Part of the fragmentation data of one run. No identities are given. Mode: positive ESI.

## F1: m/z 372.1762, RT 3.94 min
{"mz": [134.0599,139.1143,160.0793,172.1345,194.0816,195.0906,196.0952,200.1718,288.1554,366.1198,370.2083,372.1708], "intensity": [8,8,5,8,15,40,11,7,9,6,8,100]}

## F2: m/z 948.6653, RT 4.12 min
{"mz": [319.2406,337.2503,412.2870,413.2914,430.2923,448.3103,466.3174,467.3168,480.3467,483.2102,483.3401,485.2169,488.2984,489.3049,489.3786,504.2677,718.4417,833.2596,931.6259,932.6201,948.6523], "intensity": [6,10,36,19,23,11,12,7,8,5,10,7,100,16,6,14,13,8,11,8,9]}

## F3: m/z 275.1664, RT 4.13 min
{"mz": [98.0012,101.0206,107.0837,122.0954,128.0626,142.0669,145.1006,153.0524,160.0744,163.0827,169.1058,171.1180,184.1362,188.0975,235.1019,244.1342,253.1371,256.2222,261.7431,262.1431,264.1378,271.1447], "intensity": [26,23,22,34,26,22,30,23,26,23,28,22,23,23,24,77,82,25,26,100,38,23]}

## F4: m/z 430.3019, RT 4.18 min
{"mz": [143.0860,157.1008,158.0791,161.1314,183.1172,187.1489,199.1460,209.1312,211.1488,213.1600,215.1758,227.1423,227.1760,241.1949,243.1746,309.1668,319.2395,337.2532,338.2537,412.2841,413.2885,414.2936], "intensity": [14,8,8,13,9,10,13,10,7,9,7,13,7,7,7,7,15,21,14,100,40,8]}

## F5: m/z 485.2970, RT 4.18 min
{"mz": [158.0801,199.1483,209.1324,211.1496,227.1426,319.2424,337.2518,338.2595,412.2839,413.2816,430.2968,431.2964,448.3083,449.3087,466.3156,467.3223,468.3226,470.2832,476.2796,476.7902,477.2816,485.2909], "intensity": [20,9,10,12,21,33,37,13,100,31,62,19,27,18,60,28,11,25,9,9,9,82]}

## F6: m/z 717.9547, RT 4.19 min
{"mz": [241.1939,327.1481,329.1534,337.2488,338.2505,412.2842,413.2876,414.2954,430.2932,431.2977,448.3057,449.3133,466.3175,467.3159,485.3029,488.2962,489.3107,504.2611,505.2634,506.2642,522.2729,523.2745], "intensity": [4,7,4,15,5,55,14,5,39,7,20,10,44,16,9,16,5,100,16,8,18,5]}

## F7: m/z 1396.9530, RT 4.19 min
{"mz": [227.1862,337.2509,338.2523,412.2854,413.2895,417.4819,430.2948,431.2963,432.3012,448.3054,449.3081,450.3125,451.3092,466.3171,467.3162,468.3252,931.6249,932.6244,933.6312,934.6263,935.6301], "intensity": [2,4,2,37,14,2,57,24,5,35,17,4,2,100,23,7,62,36,10,5,2]}

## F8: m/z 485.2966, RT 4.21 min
{"mz": [158.0786,227.1444,227.1836,228.1399,239.1841,319.2436,337.2501,338.2538,412.2835,413.2828,430.2938,431.2982,432.2939,448.3022,449.3048,466.3125,467.3105,468.3167,470.2876,482.2587,483.2464,485.2908], "intensity": [17,17,21,20,19,34,89,23,79,64,85,25,19,29,25,100,41,16,55,17,15,53]}

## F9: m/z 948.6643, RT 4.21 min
{"mz": [163.1103,320.2386,337.2521,412.2824,413.2832,414.2751,430.2952,431.3003,437.1867,448.3008,449.3055,466.3103,467.3315,483.3425,484.3603,485.1912,488.2976,489.3035,504.2570,505.2598,931.6258,932.6343], "intensity": [8,6,14,33,20,5,20,9,6,9,7,19,6,9,9,5,100,13,12,7,14,11]}

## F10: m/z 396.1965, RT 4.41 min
{"mz": [106.0775,109.0985,121.1029,151.0820,163.1125,199.1183,211.0608,213.1735,216.1425,233.1559,299.2074,309.9506,331.1800,332.1804,335.2098,376.2087,391.1755,394.2046], "intensity": [97,48,56,43,41,55,43,66,71,52,48,63,62,65,68,43,42,100]}

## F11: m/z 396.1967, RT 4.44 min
{"mz": [123.0442,123.9370,150.0248,159.1257,173.0992,175.1114,183.0622,183.1156,197.0886,199.0455,205.1048,211.1543,257.1950,272.1992,299.2015,316.6602,317.2036,335.2267,379.1729,386.1025,394.2158,396.1909], "intensity": [7,7,7,7,6,7,6,9,7,5,10,7,7,7,9,7,6,9,6,9,6,100]}

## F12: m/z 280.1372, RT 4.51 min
{"mz": [105.0686,127.0808,135.1168,145.0644,145.1051,148.9028,149.0691,157.0503,163.0698,166.0650,181.0899,199.1489,210.0956,211.0992,219.1026,219.1339,224.1443,235.1492,237.1144,252.1378,256.0740,280.1335], "intensity": [10,8,7,10,8,9,7,6,8,7,6,10,19,7,7,6,6,7,6,7,6,100]}

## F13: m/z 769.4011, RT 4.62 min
{"mz": [110.0637,379.2171,393.2152,396.1917,397.1992,398.1902,437.1933,438.1999,439.2167,617.7838,642.1572,709.5887], "intensity": [9,8,7,100,22,33,17,9,8,8,8,7]}

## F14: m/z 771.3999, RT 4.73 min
{"mz": [229.0515,317.0248,333.0582,379.2010,382.1747,395.1745,395.2360,396.1915,397.1934,398.1886,399.1927,414.2002,437.1928,438.1992,705.8047], "intensity": [8,7,7,7,5,9,5,100,37,50,18,5,6,11,7]}

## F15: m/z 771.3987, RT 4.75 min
{"mz": [105.0700,224.1447,231.0543,269.1103,323.1623,341.2135,380.0571,396.1888,397.1925,398.1875,399.1845,401.2198,437.1920,438.1959,514.2062], "intensity": [8,9,8,8,10,5,9,100,21,27,21,8,14,13,8]}

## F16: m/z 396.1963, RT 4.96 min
{"mz": [133.0546,156.1097,159.1195,170.9936,184.0200,193.0960,196.0863,225.0421,279.1134,299.1615,331.1701,351.1809,363.1744,367.1048,378.1331,394.1985,396.1914], "intensity": [2,3,4,3,4,3,3,3,2,3,6,2,3,3,3,2,100]}

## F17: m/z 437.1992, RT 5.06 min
{"mz": [95.9544,105.0688,163.1156,165.1297,213.0865,300.1692,349.1693,358.1825,394.2159,434.2662,437.1938], "intensity": [5,4,5,3,5,4,3,4,5,3,100]}

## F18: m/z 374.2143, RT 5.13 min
{"mz": [91.0547,93.0704,95.0844,105.0702,107.0848,115.0427,121.1016,131.0866,140.1077,143.0583,149.0954,155.1052,158.1171,172.1337,185.0724,191.1465,195.0947,315.1756,356.1978,357.1977,358.1966,374.2102], "intensity": [12,13,14,12,34,12,36,26,29,10,36,24,18,39,12,11,11,11,67,18,14,100]}

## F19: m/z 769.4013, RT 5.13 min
{"mz": [394.1888,396.1908,397.1967,398.1881,399.1967,428.2178,430.2079,431.2225,437.1931,459.1748,603.7753,633.7776,662.3931,703.0204], "intensity": [6,100,12,60,6,17,9,5,18,6,6,6,6,4]}

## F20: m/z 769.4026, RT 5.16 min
{"mz": [357.2033,363.2106,367.1725,367.2491,396.1912,397.1937,398.1872,399.1985,401.2281,412.1830,428.2199,429.2466,437.1927,444.1414,500.0681], "intensity": [6,7,5,5,100,25,29,4,4,6,18,4,10,5,6]}

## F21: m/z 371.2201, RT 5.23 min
{"mz": [91.0538,93.0690,95.0856,107.0845,116.0593,121.0993,131.0866,140.1085,141.1057,149.0984,155.1063,156.0535,158.1157,172.1307,173.1344,190.1456,203.1455,302.1605,322.1548,351.2439,356.1996,369.1934], "intensity": [22,19,23,22,31,41,50,51,23,67,34,20,40,61,19,40,20,19,19,19,100,20]}

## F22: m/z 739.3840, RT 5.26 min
{"mz": [363.2274,365.2212,366.1566,366.2916,367.2652,369.2160,378.1815,395.9615,396.1905,397.1933,398.1877,399.2021,437.2018,460.2019,462.3206,644.4460], "intensity": [7,6,4,3,6,6,4,6,100,32,35,15,3,4,5,5]}

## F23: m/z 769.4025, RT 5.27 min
{"mz": [396.1922,397.1949,398.1891,399.1912], "intensity": [100,17,25,4]}

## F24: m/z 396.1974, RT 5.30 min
{"mz": [320.1029,338.1140,340.1157,356.1962,393.1796,393.6829,394.1812,394.6782,396.1920], "intensity": [1,1,1,1,1,1,3,1,100]}

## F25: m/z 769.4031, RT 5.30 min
{"mz": [396.1924,397.1945,398.1898,399.1925], "intensity": [100,19,29,4]}

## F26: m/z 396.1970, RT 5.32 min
{"mz": [60.9355,145.1051,149.0339,179.1059,185.9404,189.1271,297.1757,307.0897,322.1538,338.1173,356.1963,374.1495,378.1863,379.1778,384.6995,393.1707,393.6854,394.1811,394.6769,396.1917], "intensity": [1,1,1,1,1,1,1,1,2,1,1,1,2,2,1,2,1,3,1,100]}

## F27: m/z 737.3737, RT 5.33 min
{"mz": [226.0964,277.0645,304.9119,322.1561,339.1989,355.1272,361.2339,363.2074,364.1626,394.1858,396.1905,397.1931,398.1883,399.1903,400.1963,401.2703], "intensity": [5,4,4,3,3,3,3,3,3,4,100,30,33,9,3,4]}

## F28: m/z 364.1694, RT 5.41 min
{"mz": [105.0741,140.1010,157.0961,162.0840,241.0797,251.1295,259.0434,274.2304,275.1401,307.1614,307.2393,323.1842,344.1665,349.1560,362.1314,362.1596,362.2407,362.6508,364.1656], "intensity": [5,4,5,6,4,5,5,6,6,4,5,5,5,5,4,5,6,5,100]}

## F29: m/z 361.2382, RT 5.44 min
{"mz": [121.0995,131.0891,140.1054,141.1049,162.0877,201.0449,213.0820,259.0856,291.6848,329.7004,334.6824,344.1716,353.1699,359.2227], "intensity": [57,42,94,58,27,46,37,34,41,41,47,32,42,100]}

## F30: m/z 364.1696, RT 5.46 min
{"mz": [140.1075,148.0303,162.0918,189.1604,191.0232,196.0567,214.0740,223.0609,296.0828,339.1651,361.1529,362.1627,362.2005,364.1648], "intensity": [8,4,7,7,3,3,3,4,4,4,4,4,4,100]}

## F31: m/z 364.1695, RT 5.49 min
{"mz": [105.0710,133.1043,135.1173,145.1028,187.9472,199.0648,205.0567,255.7478,306.0904,329.2005,336.1761,344.1604,347.1642,362.1576,362.2408,362.6585,364.1655], "intensity": [4,3,5,3,4,4,3,4,4,4,5,4,2,7,4,7,100]}

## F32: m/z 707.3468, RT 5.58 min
{"mz": [140.1041,150.1059,153.0472,162.0888,319.2233,320.2289,327.0244,345.2010,352.1467,360.2079,364.0632,364.1648,365.1703,365.2232,365.2703,366.1614,367.1604,369.1819,437.1895,438.1968,567.2348,659.3133], "intensity": [7,4,5,6,6,4,6,5,6,4,5,100,30,3,4,36,15,4,4,5,5,3]}

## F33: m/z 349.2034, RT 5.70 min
{"mz": [140.1074,193.0585,217.0955,223.1340,241.1064,309.1721,327.1890,347.1512,347.2081,347.2472,349.1995], "intensity": [7,8,8,8,6,9,6,12,7,5,100]}

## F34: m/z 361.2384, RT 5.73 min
{"mz": [111.0819,140.1077,209.1274,217.1025,230.0397,324.6800,325.1749,343.1684,344.1646,352.1762,359.1688,361.2347], "intensity": [23,100,23,20,20,20,13,18,49,14,16,47]}

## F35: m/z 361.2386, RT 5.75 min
{"mz": [140.1042,141.1071,156.0633,159.0464,162.0904,205.0506,210.9488,214.0681,241.0767,322.3367,328.6949,341.2142,341.7228,343.1618,344.1712,353.1682,359.2251,361.2349], "intensity": [100,32,35,34,29,29,38,28,41,36,36,38,31,64,31,50,37,59]}

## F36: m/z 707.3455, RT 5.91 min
{"mz": [140.1089,162.0893,269.0876,269.1170,320.2055,344.1759,364.1650,365.1684,366.1605,367.1693,367.2348,368.2536], "intensity": [4,3,2,2,2,3,100,35,40,12,3,3]}

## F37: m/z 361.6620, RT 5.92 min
{"mz": [140.1070,143.0902,169.0113,180.0700,196.0637,223.0681,223.0985,251.1404,259.7227,260.1357,325.6808,333.7009,334.1754,335.1739,343.1733,343.2062,343.6687,352.1751,352.6653,353.1740], "intensity": [100,24,22,28,17,21,18,26,26,29,26,48,18,26,35,26,23,44,41,25]}

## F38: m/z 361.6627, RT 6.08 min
{"mz": [96.0967,140.1069,145.1003,159.0479,162.0894,196.0688,205.0568,237.1176,251.1362,260.1429,273.1423,315.1404,325.1530,334.1867,341.2330,343.1657,352.1722,352.6701,359.3040,361.6576], "intensity": [40,100,41,30,38,26,32,38,30,47,26,41,41,33,34,64,49,34,32,59]}

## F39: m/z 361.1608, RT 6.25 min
{"mz": [123.0809,123.1191,140.1074,141.1113,143.0500,168.0862,177.0944,178.0542,181.0855,186.0982,196.0694,202.0953,205.0550,223.0615,241.0749,251.1361,259.0847,340.1438,340.2292,344.1615,353.1813,361.1558], "intensity": [16,9,100,13,8,11,9,9,6,8,11,7,14,9,8,8,8,7,8,12,9,37]}

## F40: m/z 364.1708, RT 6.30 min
{"mz": [121.9899,140.1067,159.0456,162.0894,177.0581,205.0506,214.0754,223.0614,224.0657,251.1336,259.0856,260.0863,325.6826,343.1624,345.1649,353.1684,354.1644,361.1579,361.6561,362.1568,362.6574,364.1658], "intensity": [1,6,1,2,2,1,1,2,1,1,1,1,2,1,1,1,1,1,2,7,3,100]}

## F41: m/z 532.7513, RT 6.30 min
{"mz": [123.0789,140.1074,177.0912,196.0628,242.1279,251.1351,260.1404,325.1782,334.1889,334.6825,344.1583,361.1554,361.6598,362.1572,362.6638,363.1586,380.1319,380.1686,398.1405,418.1436,430.6999,532.7466], "intensity": [25,87,18,15,15,27,34,44,31,15,32,70,18,53,23,18,15,31,26,15,17,100]}

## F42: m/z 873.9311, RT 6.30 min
{"mz": [140.1092,352.6769,361.1585,361.6570,362.1549,362.6588,363.1566,363.6573,431.2158,531.7454,532.2449,532.7437,533.2454,533.7405,534.2419,702.3324,702.8339,703.3357,703.8307,704.3284,704.8272,705.3340], "intensity": [7,8,100,51,98,34,17,7,7,54,34,48,34,24,13,18,24,32,24,30,13,19]}

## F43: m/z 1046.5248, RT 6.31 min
{"mz": [361.1585,361.6584,362.1569,362.6571,363.1558,364.1661,365.1685,366.1637,367.1681,531.7446,532.2465,532.7446,533.2451,533.7443,702.3331,702.8329,703.3336,703.8334,704.3314,704.8306,705.3367,707.3394], "intensity": [44,22,36,16,7,100,20,25,4,18,11,16,11,9,8,9,20,12,13,9,13,5]}

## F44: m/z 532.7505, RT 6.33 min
{"mz": [121.1008,140.1068,177.0893,251.1366,259.0864,260.1413,325.1800,343.1673,344.1595,361.1568,361.6587,362.1584,362.6563,363.1581,380.1339,380.1801,382.1273,398.1416,400.1331,416.1511,418.1448,532.7443], "intensity": [10,95,11,41,15,22,12,11,19,55,15,92,12,12,12,14,12,14,10,18,12,100]}

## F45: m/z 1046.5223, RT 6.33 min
{"mz": [361.1570,361.6590,362.1563,362.6587,364.1658,365.1689,366.1632,531.7453,532.2468,532.7451,533.2458,533.7432,534.2444,702.3340,702.8334,703.3329,703.8340,704.3320,704.8318,705.3395,706.3453,707.3396], "intensity": [25,8,12,8,100,20,31,26,18,35,20,15,8,13,13,28,15,15,8,21,8,11]}

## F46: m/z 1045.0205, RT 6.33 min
{"mz": [361.1578,361.6580,362.1562,362.6587,364.1662,365.1699,366.1632,531.7453,532.2462,532.7435,533.2454,533.7443,534.2441,702.3323,702.8345,703.3322,703.8348,704.3325,704.8339,705.3408,706.3428,707.3394], "intensity": [20,12,14,8,100,15,21,28,21,39,21,18,10,14,10,26,14,17,9,19,8,8]}

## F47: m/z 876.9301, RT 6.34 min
{"mz": [140.1077,352.1790,361.1564,361.6587,362.1581,362.6560,363.1557,363.6618,430.7023,531.7429,532.2465,532.7438,533.2461,533.7465,534.2467,702.3345,702.8283,703.3294,703.8297,704.3344,704.8302,707.3301], "intensity": [16,11,89,37,100,25,34,8,7,50,33,41,48,36,17,9,14,24,25,26,13,8]}

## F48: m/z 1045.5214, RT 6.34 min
{"mz": [361.1563,361.6590,362.1560,362.6568,364.1656,365.1675,366.1622,531.7460,532.2460,532.7441,533.2461,533.7429,534.2422,702.3341,702.8354,703.3314,703.8323,704.3312,704.8331,705.3391,706.3427,707.3391], "intensity": [18,6,14,5,100,18,24,21,11,23,14,9,6,9,8,15,10,11,8,17,7,13]}

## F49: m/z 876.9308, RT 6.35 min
{"mz": [343.1649,361.1560,361.6584,362.1555,362.6596,363.1577,363.6563,364.1681,531.7478,532.2443,532.7468,533.2458,533.7440,534.2495,702.3360,702.8347,703.3329,703.8294,704.3339,704.8311,705.3295,706.3309], "intensity": [14,100,54,80,44,35,19,12,70,49,63,43,37,28,26,21,57,48,31,38,17,12]}

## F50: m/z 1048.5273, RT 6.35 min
{"mz": [361.1563,361.6582,362.1565,362.6580,363.1531,364.1652,365.1681,366.1624,367.1650,531.7450,532.2441,532.7438,533.2419,533.7441,534.2425,702.3314,703.3326,703.8341,704.3326,704.8315,705.3386,707.3356], "intensity": [20,10,19,9,8,100,19,33,6,7,6,14,9,6,5,4,11,5,10,4,10,4]}

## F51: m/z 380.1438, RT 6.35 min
{"mz": [99.0631,131.0821,137.1206,140.1071,141.1117,177.0921,196.0647,214.0745,217.0910,223.0679,259.0862,259.2486,342.1820,343.1640,344.1649,361.0927,361.1535,361.6621,362.1574,362.6544,363.1553,378.1876], "intensity": [8,5,8,100,6,5,6,6,8,6,21,8,9,12,7,9,46,19,37,20,12,8]}

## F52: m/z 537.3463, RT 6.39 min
{"mz": [109.0664,140.1085,193.0890,199.0956,223.0598,313.0959,364.1618,438.1153,466.2604,507.8227,537.3391], "intensity": [5,9,4,13,4,6,5,5,7,5,100]}

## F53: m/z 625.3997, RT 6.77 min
{"mz": [100.0752,186.0861,191.1122,200.1110,214.1120,215.0883,227.1320,230.1120,271.1615,273.1679,287.1485,321.2099,375.1735,375.2058,434.3181,547.1293,553.3034,591.7360,613.5388,622.4412,625.3934], "intensity": [2,1,1,1,1,2,1,1,1,1,1,1,1,2,1,1,1,2,1,3,100]}

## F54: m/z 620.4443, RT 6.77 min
{"mz": [147.0794,163.1094,177.1192,177.1623,233.1906,271.1583,278.2183,317.2093,329.2112,357.1963,603.4184,604.4103,620.4351], "intensity": [15,6,11,10,24,6,9,8,10,6,13,8,100]}

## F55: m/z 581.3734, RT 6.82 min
{"mz": [107.0837,111.0390,134.0892,142.0651,155.0689,156.8797,170.0920,171.0621,184.1028,200.1015,201.1055,214.1199,230.1116,259.1215,260.1590,273.1221,375.1960,439.9600,469.2390,573.7288,575.3162,581.3667], "intensity": [1,1,1,1,1,1,1,2,1,1,1,1,2,1,1,1,1,1,2,1,1,100]}

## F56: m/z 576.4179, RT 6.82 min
{"mz": [118.0766,121.0635,149.0960,165.0850,167.1073,177.1339,191.1066,209.1178,221.1419,233.1937,234.1954,277.2126,340.2360,447.2590,559.3832,560.3895,561.3881,576.4095], "intensity": [6,10,6,8,6,6,4,5,5,9,13,10,6,15,38,18,6,100]}

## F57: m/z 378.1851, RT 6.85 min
{"mz": [147.1124,175.0057,241.0703,313.1995,319.1048,378.1806], "intensity": [8,6,9,6,8,100]}

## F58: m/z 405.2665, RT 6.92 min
{"mz": [142.0689,155.0788,171.0656,176.8875,293.1281,294.1312,345.0987,367.4083,403.2761,405.2612], "intensity": [3,2,2,2,2,2,3,3,2,100]}

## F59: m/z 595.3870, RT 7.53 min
{"mz": [150.0775,155.0703,200.1044,319.2215,331.2575,343.2254,509.2776,513.0102,523.2947,536.2728,565.2914,567.6005,595.3815], "intensity": [3,3,2,5,3,2,5,3,2,3,2,3,100]}

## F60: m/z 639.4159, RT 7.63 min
{"mz": [301.1410,331.2220,343.2234,359.2247,361.2299,375.2418,513.2797,553.2971,619.2028,639.4078], "intensity": [4,9,3,4,3,3,3,4,4,100]}

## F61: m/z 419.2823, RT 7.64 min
{"mz": [112.0513,131.0822,251.1254,251.1525,319.2199,320.2022,329.6699,335.1801,336.1949,353.2035,355.1748,379.1698,403.2007,404.2202,416.2575,419.2772], "intensity": [6,5,7,5,11,6,6,4,4,4,5,4,6,6,10,100]}

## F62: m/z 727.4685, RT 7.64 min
{"mz": [149.0979,248.2079,329.1353,375.2563,375.3442,413.2652,416.2547,419.1957,445.3087,447.1390,448.2430,500.2860,551.7401,723.5024,724.5187,727.4601], "intensity": [4,4,3,6,4,13,7,5,4,5,4,6,6,5,4,100]}

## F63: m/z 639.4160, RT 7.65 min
{"mz": [170.0960,199.0888,214.1166,231.1183,266.0982,319.2237,331.2258,332.2296,335.1763,353.2029,359.2000,360.1997,375.1931,391.1984,396.2076,554.3034,636.4609,639.4082], "intensity": [3,4,2,3,3,6,9,5,2,3,2,2,2,3,3,4,4,100]}

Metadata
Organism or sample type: Cyanobacteria
Acquired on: maXis
Preparation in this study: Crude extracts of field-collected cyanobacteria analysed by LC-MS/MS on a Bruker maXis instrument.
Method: maXis LC-MS/MS
Material: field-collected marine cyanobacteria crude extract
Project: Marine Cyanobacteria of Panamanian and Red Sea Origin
